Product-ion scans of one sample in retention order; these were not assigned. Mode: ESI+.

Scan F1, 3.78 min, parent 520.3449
(133.0894 100)
(177.1165 64)
(503.3179 23)
(221.1433 13)
(178.1206 7)
(271.1356 7)
(134.0929 6)
(504.3205 5)
(459.2902 5)
(265.1692 5)

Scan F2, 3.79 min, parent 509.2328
(509.2324 100)
(451.2246 48)
(204.0734 14)
(271.1348 11)
(136.0809 10)
(453.2227 9)
(393.2187 9)
(120.0819 8)
(452.2273 8)
(147.0392 8)

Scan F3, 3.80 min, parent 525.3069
(525.3093 100)
(271.1378 8)
(249.1245 1)
(272.1396 1)

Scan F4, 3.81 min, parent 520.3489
(271.1380 100)
(133.0905 62)
(177.1172 36)
(503.3201 11)
(249.1236 8)
(221.1440 8)
(178.1202 4)
(272.1400 4)
(504.3218 4)
(134.0942 3)

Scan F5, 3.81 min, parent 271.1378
(233.0758 100)
(189.0481 95)
(145.0212 86)
(207.0592 86)
(271.1371 69)
(161.0693 60)
(249.1229 58)
(163.0322 55)
(251.0867 52)
(100.9942 37)

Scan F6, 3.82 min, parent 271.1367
(233.0746 100)
(189.0471 95)
(145.0210 84)
(163.0314 74)
(207.0588 73)
(271.1359 54)
(251.0854 53)
(161.0682 51)
(249.1223 46)
(100.9946 37)

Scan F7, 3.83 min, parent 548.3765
(133.0891 100)
(177.1155 54)
(503.3151 43)
(548.3763 40)
(195.0631 24)
(527.2766 21)
(193.0695 20)
(221.1433 18)
(459.2938 17)
(175.1011 15)

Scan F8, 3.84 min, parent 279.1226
(138.0361 100)
(205.0198 82)
(147.0407 45)
(179.0044 43)
(160.9934 42)
(249.0477 42)
(116.9667 37)
(160.0492 26)
(231.0375 14)
(158.9802 12)

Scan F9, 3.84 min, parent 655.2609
(541.2645 100)
(542.2708 21)
(277.0991 18)
(321.1295 11)
(497.2371 11)
(543.2774 9)
(655.2606 8)
(233.0761 7)
(347.1457 7)
(251.0849 7)

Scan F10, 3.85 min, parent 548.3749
(133.0895 100)
(548.3770 56)
(503.3142 44)
(177.1170 43)
(221.1444 25)
(293.1489 24)
(504.3235 22)
(115.0802 21)
(159.0996 17)
(271.1358 17)

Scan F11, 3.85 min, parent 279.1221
(205.0200 100)
(138.0352 87)
(147.0408 52)
(249.0462 50)
(179.0042 42)
(116.9665 33)
(160.9917 32)
(182.0619 25)
(160.0490 22)
(231.0348 21)

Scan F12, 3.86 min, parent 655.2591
(541.2652 100)
(543.2966 63)
(485.2527 39)
(542.2678 36)
(321.1272 20)
(277.1052 20)
(561.3074 19)
(544.2951 17)
(497.2349 14)
(120.0845 13)

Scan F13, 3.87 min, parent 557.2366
(555.2495 100)
(557.2443 41)
(136.0787 14)
(277.1008 12)
(425.1527 12)
(251.0899 11)
(337.0988 10)
(137.0828 10)
(215.1426 10)
(233.0749 10)

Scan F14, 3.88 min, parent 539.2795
(539.2794 100)
(481.2726 17)
(482.2762 5)
(483.2767 1)

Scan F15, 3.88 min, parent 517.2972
(133.0896 100)
(177.1160 64)
(503.3159 26)
(103.0422 21)
(221.1422 20)
(175.0987 10)
(131.0745 8)
(265.1721 7)
(309.1989 6)
(134.0922 4)

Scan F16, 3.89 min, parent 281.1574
(179.0022 100)
(205.0198 92)
(147.0406 88)
(138.0357 86)
(157.9927 83)
(249.0456 80)
(160.9931 74)
(243.0471 60)
(116.9673 50)
(147.1212 46)

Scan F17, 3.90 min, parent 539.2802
(539.2795 100)
(481.2731 14)
(482.2770 3)
(437.2501 1)
(483.2827 1)
(136.0771 1)
(120.0849 1)

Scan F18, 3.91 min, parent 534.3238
(103.0426 100)
(133.0888 58)
(177.1145 57)
(207.1226 18)
(191.0936 14)
(235.1217 14)
(147.0671 14)
(215.1426 12)
(481.2765 11)
(129.0757 10)

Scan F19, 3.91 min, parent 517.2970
(133.0896 100)
(177.1164 60)
(503.3158 21)
(103.0427 15)
(221.1420 13)
(175.1005 7)
(265.1715 6)
(415.2621 4)
(131.0726 4)
(459.2857 4)

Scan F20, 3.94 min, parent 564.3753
(133.0904 100)
(177.1172 58)
(293.1512 44)
(547.3478 20)
(221.1442 13)
(134.0936 7)
(175.1013 7)
(548.3510 7)
(178.1204 7)
(564.3733 4)

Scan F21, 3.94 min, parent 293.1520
(233.0755 100)
(293.1520 90)
(189.0483 76)
(271.1372 73)
(207.0596 71)
(145.0215 62)
(277.1034 52)
(161.0692 52)
(163.0321 46)
(251.0862 44)

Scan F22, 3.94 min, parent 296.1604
(233.0780 100)
(189.0473 77)
(234.0799 73)
(145.0211 66)
(294.1454 59)
(207.0605 57)
(111.0451 50)
(251.0869 48)
(169.0023 48)
(167.0229 44)

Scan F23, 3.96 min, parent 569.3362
(569.3390 100)
(293.1523 7)
(294.1537 1)
(271.1378 1)

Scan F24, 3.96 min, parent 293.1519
(233.0760 100)
(293.1516 89)
(189.0493 69)
(207.0604 68)
(145.0218 58)
(271.1377 55)
(277.1036 55)
(161.0701 42)
(251.0868 40)
(163.0333 38)

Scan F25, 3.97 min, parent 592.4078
(133.0905 100)
(177.1174 78)
(592.4095 63)
(547.3510 52)
(571.3077 37)
(195.0676 33)
(221.1437 28)
(193.0705 22)
(175.0602 15)
(548.3481 15)

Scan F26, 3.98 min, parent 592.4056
(133.0897 100)
(177.1163 82)
(592.4062 49)
(547.3432 36)
(571.3038 31)
(221.1414 21)
(293.1544 20)
(193.0705 18)
(175.0593 17)
(195.0665 15)

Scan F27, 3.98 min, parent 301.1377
(138.0363 100)
(205.0202 99)
(147.0412 82)
(249.0487 63)
(160.0509 50)
(160.9939 44)
(179.0045 42)
(293.0753 37)
(116.9667 26)
(132.9622 22)

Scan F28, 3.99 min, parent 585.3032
(585.3032 100)
(293.1518 3)
(583.3081 3)
(541.2652 2)
(203.1064 2)
(136.0791 2)
(185.1014 2)
(315.1644 2)
(129.1107 1)
(155.0727 1)

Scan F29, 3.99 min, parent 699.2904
(585.2950 100)
(586.2987 26)
(699.2898 11)
(541.2670 10)
(277.1015 10)
(321.1310 9)
(365.1595 7)
(391.1734 6)
(233.0748 6)
(587.3024 5)

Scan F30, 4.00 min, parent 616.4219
(173.1370 100)
(258.1915 96)
(261.1660 72)
(235.1508 60)
(598.4122 56)
(176.1106 42)
(150.0956 41)
(209.1328 36)
(287.1829 34)
(343.2457 25)

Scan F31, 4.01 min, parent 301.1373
(138.0368 100)
(205.0191 92)
(147.0420 74)
(249.0473 70)
(160.0515 68)
(179.0045 66)
(293.0752 61)
(160.9947 45)
(233.0710 38)
(182.0634 37)

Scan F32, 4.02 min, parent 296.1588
(207.0582 100)
(145.0220 74)
(233.0758 64)
(133.0925 61)
(249.1263 59)
(189.0476 56)
(251.0839 53)
(122.0648 47)
(185.0712 44)
(161.0680 43)

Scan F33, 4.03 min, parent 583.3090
(583.3088 100)
(525.3000 12)
(526.3071 3)
(527.3049 1)

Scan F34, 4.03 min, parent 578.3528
(103.0427 100)
(133.0898 55)
(177.1164 37)
(191.0968 29)
(147.0690 21)
(561.3259 21)
(175.1017 18)
(221.1412 17)
(578.3476 13)
(279.1521 13)

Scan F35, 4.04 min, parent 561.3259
(133.0899 100)
(177.1163 54)
(547.3464 25)
(221.1438 16)
(103.0422 12)
(175.1006 9)
(131.0741 8)
(265.1694 7)
(147.0677 6)
(309.1987 6)

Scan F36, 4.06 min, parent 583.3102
(583.3103 100)
(525.3046 12)
(526.3061 2)
(525.3900 1)
(136.0813 1)
(328.1865 1)
(580.8748 1)
(580.3585 1)
(129.1081 1)
(327.6860 1)

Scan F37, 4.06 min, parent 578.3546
(133.0905 100)
(177.1165 89)
(103.0429 79)
(175.1026 61)
(327.6896 43)
(561.3265 43)
(297.1536 40)
(136.0788 39)
(147.0686 32)
(293.1583 30)

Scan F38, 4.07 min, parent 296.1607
(133.0900 100)
(107.0871 51)
(177.1172 45)
(124.0856 40)
(189.0495 40)
(102.0702 36)
(163.0303 33)
(196.0694 32)
(196.0929 31)
(279.1267 27)

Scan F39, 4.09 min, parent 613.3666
(613.3682 100)
(315.1671 5)
(315.6688 2)
(316.1687 1)

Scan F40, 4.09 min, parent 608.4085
(133.0913 100)
(315.1672 65)
(177.1181 57)
(591.3788 19)
(315.6685 19)
(221.1451 12)
(134.0949 7)
(592.3810 7)
(175.1020 7)
(178.1211 6)

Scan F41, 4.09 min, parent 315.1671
(315.1670 100)
(233.0771 90)
(189.0499 74)
(207.0611 60)
(277.1048 58)
(145.0227 57)
(251.0885 47)
(293.1529 42)
(163.0331 33)
(161.0699 30)

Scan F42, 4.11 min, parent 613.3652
(613.3660 100)
(315.1667 1)
(315.6685 1)

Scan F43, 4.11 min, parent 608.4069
(133.0907 100)
(177.1177 58)
(591.3766 19)
(315.1664 16)
(221.1445 14)
(134.0938 8)
(175.1020 8)
(265.1727 7)
(592.3818 6)
(178.1205 6)

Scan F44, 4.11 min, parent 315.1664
(315.1671 100)
(233.0770 93)
(189.0492 65)
(207.0602 51)
(145.0216 50)
(277.1045 47)
(293.1518 42)
(251.0874 40)
(161.0697 38)
(163.0336 33)

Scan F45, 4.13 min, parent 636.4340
(133.0894 100)
(177.1172 64)
(636.4305 58)
(591.3763 27)
(336.6956 26)
(383.2199 23)
(120.0827 14)
(215.1426 14)
(258.1942 14)
(175.1057 13)

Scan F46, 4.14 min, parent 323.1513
(138.0371 100)
(147.0417 83)
(205.0207 56)
(160.0504 52)
(160.9942 47)
(249.0489 44)
(279.0849 29)
(179.0052 26)
(116.9673 25)
(182.0639 25)

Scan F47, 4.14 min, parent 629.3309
(629.3329 100)
(627.3367 94)
(569.3292 6)
(326.6735 4)
(627.4348 4)
(227.1786 2)
(335.6719 2)
(598.4157 2)
(270.1847 2)
(383.2245 2)

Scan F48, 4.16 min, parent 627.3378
(627.3381 100)
(569.3285 10)
(570.3348 2)
(571.3399 1)
(624.0632 1)
(567.5599 1)

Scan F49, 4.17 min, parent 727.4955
(284.2087 100)
(709.4826 98)
(261.1664 68)
(287.1826 66)
(710.4869 47)
(235.1497 43)
(209.1341 41)
(199.1536 39)
(539.3736 36)
(624.4263 35)

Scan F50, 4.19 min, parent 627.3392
(627.3392 100)
(569.3306 8)
(570.3354 3)
(235.1175 1)
(571.3292 1)
(201.1290 1)
(311.0910 1)
(187.1490 1)
(572.3447 1)
(379.2360 1)

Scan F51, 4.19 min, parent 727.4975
(284.2086 100)
(709.4857 96)
(261.1673 82)
(235.1508 62)
(287.1839 60)
(710.4881 42)
(624.4319 40)
(313.2001 38)
(209.1347 38)
(199.1527 37)

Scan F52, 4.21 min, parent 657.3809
(657.3822 100)
(337.1734 1)
(337.6736 1)

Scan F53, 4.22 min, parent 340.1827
(337.6750 100)
(233.0716 62)
(145.0196 59)
(207.0569 48)
(340.1830 46)
(251.0822 44)
(277.0981 44)
(189.0473 42)
(163.0284 36)
(234.0746 34)

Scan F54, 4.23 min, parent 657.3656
(657.3658 100)

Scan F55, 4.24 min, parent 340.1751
(337.6685 100)
(340.1729 41)
(233.0697 37)
(207.0519 35)
(277.0924 33)
(189.0412 31)
(234.0731 28)
(163.0254 27)
(251.0769 26)
(139.0489 24)

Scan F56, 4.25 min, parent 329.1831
(177.1099 100)
(133.0851 95)
(327.6760 56)
(285.1505 34)
(189.0816 32)
(166.0812 23)
(134.0888 21)
(144.0711 21)
(217.0977 20)
(221.1365 19)

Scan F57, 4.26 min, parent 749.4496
(749.4492 100)
(438.7427 3)
(439.2342 1)
(439.7450 1)
(747.4402 1)
(746.9327 1)
(261.1624 1)
(446.7296 1)
(215.1424 1)
(383.2093 1)

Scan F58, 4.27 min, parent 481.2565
(481.2553 100)
(159.0910 10)
(170.0589 9)
(120.0800 6)
(183.1108 5)
(337.1602 5)
(328.1806 5)
(285.1082 5)
(479.2427 5)
(195.0732 4)

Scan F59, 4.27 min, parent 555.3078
(229.1518 100)
(217.1173 17)
(355.1564 15)
(230.1571 13)
(412.1807 10)
(155.0782 9)
(284.1188 9)
(553.2720 9)
(541.2436 8)
(199.1780 8)

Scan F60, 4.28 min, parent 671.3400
(671.3404 100)
(613.3356 7)
(614.3337 2)
(215.1363 1)
(438.7463 1)
(669.2758 1)
(615.3365 1)
(187.1078 1)
(369.2125 1)
(668.8575 1)

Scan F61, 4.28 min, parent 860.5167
(860.5166 100)
(438.7422 1)
(858.4911 1)
(439.2462 1)
(150.0921 1)
(821.6124 1)
(858.3657 1)
(440.2570 1)
(391.2019 1)
(821.5282 1)

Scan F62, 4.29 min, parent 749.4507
(749.4518 100)
(747.4409 2)
(439.2529 2)
(438.7440 2)
(698.3350 1)
(439.7379 1)
(136.0764 1)
(746.3351 1)
(182.0719 1)
(613.3441 1)

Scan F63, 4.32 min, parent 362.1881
(362.1885 100)
(359.6822 39)
(360.1841 34)
(150.0905 29)
(176.1052 27)
(277.0946 25)
(199.1478 24)
(157.0994 21)
(233.0669 19)
(177.1095 18)

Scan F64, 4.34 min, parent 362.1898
(362.1891 100)
(176.1061 65)
(202.1219 49)
(150.0910 47)
(199.1467 38)
(157.0992 38)
(359.6833 28)
(185.1288 28)
(200.1254 27)
(360.1845 27)

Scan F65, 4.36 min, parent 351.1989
(133.0859 100)
(177.1114 89)
(196.0959 47)
(144.0751 37)
(199.0929 21)
(287.1423 21)
(134.0878 20)
(349.1850 20)
(243.1194 18)
(221.1406 17)

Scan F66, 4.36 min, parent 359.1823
(359.1809 100)
(233.0679 58)
(251.0791 39)
(207.0529 34)
(277.0931 32)
(189.0429 28)
(337.1662 28)
(218.0972 24)
(145.0170 21)
(240.1100 21)

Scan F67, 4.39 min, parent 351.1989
(133.0850 100)
(177.1111 75)
(144.0772 72)
(196.0967 54)
(159.0922 50)
(136.0774 48)
(129.1063 41)
(349.1831 32)
(243.1052 30)
(153.0347 27)

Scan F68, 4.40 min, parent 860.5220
(860.5236 100)
(494.2754 2)
(494.7851 2)
(438.7460 1)
(858.5167 1)
(439.2442 1)
(495.2845 1)
(764.1577 1)
(821.5281 1)
(525.1770 1)

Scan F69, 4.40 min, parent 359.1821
(359.1824 100)
(233.0683 44)
(277.0939 37)
(189.0424 35)
(207.0533 33)
(133.0852 26)
(337.1685 25)
(196.0830 23)
(251.0823 22)
(177.1130 20)

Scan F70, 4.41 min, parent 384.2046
(384.2047 100)
(381.6958 14)
(382.1980 12)
(374.2087 9)
(133.0860 8)
(374.7114 7)
(177.1109 7)
(145.0177 5)
(189.0425 5)
(233.0700 5)

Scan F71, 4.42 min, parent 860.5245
(860.5255 100)
(494.2812 3)
(494.7809 3)
(438.7451 2)
(439.2519 1)
(858.5041 1)
(502.2637 1)
(439.7499 1)
(323.1406 1)
(382.1991 1)

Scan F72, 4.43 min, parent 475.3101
(268.1669 100)
(211.1462 97)
(255.1600 95)
(254.1724 83)
(176.1066 55)
(150.0917 52)
(261.1577 50)
(242.1512 48)
(310.6940 43)
(296.1978 42)

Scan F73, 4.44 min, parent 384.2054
(384.2047 100)
(381.7017 11)
(233.0699 9)
(374.2122 8)
(133.0865 6)
(331.6872 6)
(382.1987 6)
(374.7071 6)
(189.0437 6)
(207.0536 5)

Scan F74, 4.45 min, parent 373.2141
(133.0871 100)
(177.1113 81)
(144.0766 48)
(102.0708 26)
(303.1452 24)
(202.1207 23)
(287.1457 21)
(217.1066 20)
(134.0923 20)
(221.1390 18)

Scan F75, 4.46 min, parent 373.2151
(133.0867 100)
(177.1117 71)
(331.1758 23)
(144.0771 20)
(221.1403 17)
(124.0759 17)
(217.1027 12)
(263.1348 12)
(134.0904 11)
(175.0977 11)

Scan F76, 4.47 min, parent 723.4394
(133.0869 100)
(177.1129 50)
(709.4543 18)
(235.1437 17)
(549.8176 17)
(287.1729 17)
(284.1971 15)
(221.1406 15)
(261.1625 14)
(178.1158 14)

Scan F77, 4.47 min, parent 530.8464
(309.2076 100)
(255.1604 87)
(268.1674 64)
(323.7020 53)
(310.6953 47)
(309.7093 41)
(242.1516 39)
(267.1828 31)
(287.1754 29)
(261.1597 24)

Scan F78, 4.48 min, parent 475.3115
(255.1605 100)
(268.1682 77)
(211.1467 65)
(254.1743 58)
(310.6952 42)
(261.1596 41)
(176.1075 35)
(242.1525 35)
(296.1994 33)
(202.1229 28)

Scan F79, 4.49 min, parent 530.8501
(309.2094 100)
(255.1619 96)
(268.1701 79)
(323.7047 51)
(310.6964 49)
(309.7099 47)
(242.1537 42)
(267.1839 37)
(150.0936 34)
(261.1624 31)

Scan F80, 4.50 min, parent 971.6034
(971.6036 100)
(550.3235 2)
(549.8295 2)
(494.7923 2)
(438.7539 1)
(495.2815 1)
(969.6075 1)
(933.6364 1)
(605.8456 1)
(892.4737 1)

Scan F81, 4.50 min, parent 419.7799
(198.1402 100)
(255.1616 66)
(176.1084 38)
(150.0930 33)
(157.1008 24)
(287.1781 23)
(242.1532 23)
(202.1240 23)
(170.1077 20)
(261.1630 19)

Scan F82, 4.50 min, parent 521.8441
(133.0859 100)
(260.1602 77)
(120.0826 73)
(180.1008 70)
(186.1261 67)
(233.1570 64)
(519.8023 62)
(331.0855 60)
(183.1523 56)
(136.0768 53)

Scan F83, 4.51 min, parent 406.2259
(406.2248 100)
(133.0881 9)
(404.2184 6)
(403.7193 6)
(233.0747 5)
(144.0821 4)
(207.0585 4)
(251.0877 4)
(177.1147 4)
(196.0928 3)

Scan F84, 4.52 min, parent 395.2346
(133.0887 100)
(177.1156 90)
(351.1763 73)
(272.1330 69)
(190.0899 57)
(144.0797 43)
(393.2141 18)
(287.1465 16)
(221.1415 15)
(166.0927 15)

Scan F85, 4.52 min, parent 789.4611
(789.4614 100)
(133.0904 1)
(786.5087 1)

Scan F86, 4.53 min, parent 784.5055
(133.0891 100)
(177.1156 59)
(767.4774 21)
(784.5061 20)
(221.1425 16)
(131.0732 12)
(768.4781 12)
(175.0981 11)
(134.0909 10)
(309.1951 9)

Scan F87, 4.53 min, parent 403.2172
(403.2156 100)
(133.0887 33)
(233.0749 27)
(177.1146 25)
(277.1003 23)
(218.1024 21)
(196.0889 16)
(251.0847 16)
(189.0479 16)
(174.0761 14)

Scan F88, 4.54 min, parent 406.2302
(406.2288 100)
(177.1169 9)
(404.2207 6)
(133.0906 6)
(403.7206 5)
(120.0839 4)
(403.2219 4)
(277.1008 4)
(381.7159 4)
(229.1402 3)

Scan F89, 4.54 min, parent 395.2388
(272.1372 100)
(133.0899 68)
(351.1814 65)
(177.1181 60)
(190.0915 51)
(144.0813 23)
(102.0738 17)
(164.0736 15)
(191.0898 14)
(221.1438 14)

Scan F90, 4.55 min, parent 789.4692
(789.4708 100)
(494.3022 1)
(549.8406 1)
(550.3392 1)
(177.1162 1)
(133.0906 1)
(134.0959 1)
(579.3329 1)
(131.0763 1)
(221.1472 1)

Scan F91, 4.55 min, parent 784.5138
(133.0904 100)
(177.1173 80)
(784.5134 25)
(175.1021 23)
(767.4893 21)
(221.1432 20)
(134.0945 14)
(265.1704 12)
(219.1248 11)
(178.1217 10)

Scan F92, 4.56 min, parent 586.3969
(322.2244 100)
(255.1667 88)
(310.7023 69)
(323.7119 67)
(364.7520 67)
(268.1759 54)
(322.7248 52)
(242.1588 43)
(379.2478 39)
(365.2531 35)

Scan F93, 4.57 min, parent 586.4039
(322.2272 100)
(255.1706 85)
(364.7548 69)
(310.7077 69)
(323.7155 60)
(268.1786 51)
(322.7295 44)
(242.1624 41)
(379.2512 30)
(297.6992 30)

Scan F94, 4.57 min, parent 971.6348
(971.6348 100)
(549.8312 3)
(494.3001 2)
(969.6199 1)
(932.6341 1)
(550.3511 1)
(552.8990 1)
(933.6371 1)
(287.1949 1)
(633.3249 1)

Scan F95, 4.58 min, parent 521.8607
(120.0894 100)
(169.1081 90)
(519.2560 88)
(133.0914 83)
(233.0767 78)
(242.1676 78)
(365.2582 76)
(136.0805 73)
(494.2982 66)
(502.3228 65)

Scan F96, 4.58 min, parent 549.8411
(549.8409 100)
(540.8351 15)
(507.3063 7)
(498.3135 6)
(541.3395 4)
(498.8077 4)
(414.7368 3)
(541.8412 3)
(427.7514 3)
(261.1685 3)

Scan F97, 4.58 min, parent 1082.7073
(1082.7084 100)
(605.3751 2)
(661.4214 1)
(549.8455 1)
(605.8846 1)
(415.4271 1)
(550.8532 1)
(606.3782 1)
(1062.7909 1)
(925.5380 1)

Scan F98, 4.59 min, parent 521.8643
(120.0873 100)
(341.2462 98)
(229.1685 89)
(222.1192 86)
(303.1421 83)
(380.2191 80)
(196.0995 79)
(335.1544 77)
(216.1097 73)
(136.0821 73)

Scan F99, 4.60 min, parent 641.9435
(377.7674 100)
(310.7088 91)
(323.7169 62)
(335.2378 61)
(242.1638 60)
(255.1710 54)
(379.2545 52)
(420.2943 50)
(297.7008 49)
(378.2680 45)

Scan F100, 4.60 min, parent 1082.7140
(1082.7146 100)
(550.8448 2)
(605.3737 2)
(549.8428 2)
(1043.7255 1)
(605.8819 1)
(494.3072 1)
(557.8258 1)
(389.2372 1)
(951.7176 1)

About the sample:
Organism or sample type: Homo sapiens
Mass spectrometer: maXis
Study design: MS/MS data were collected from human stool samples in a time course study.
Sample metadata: method: maXis instrument, MS/MS; material: stool
Study: Human Stool Study from Human Stool
Repository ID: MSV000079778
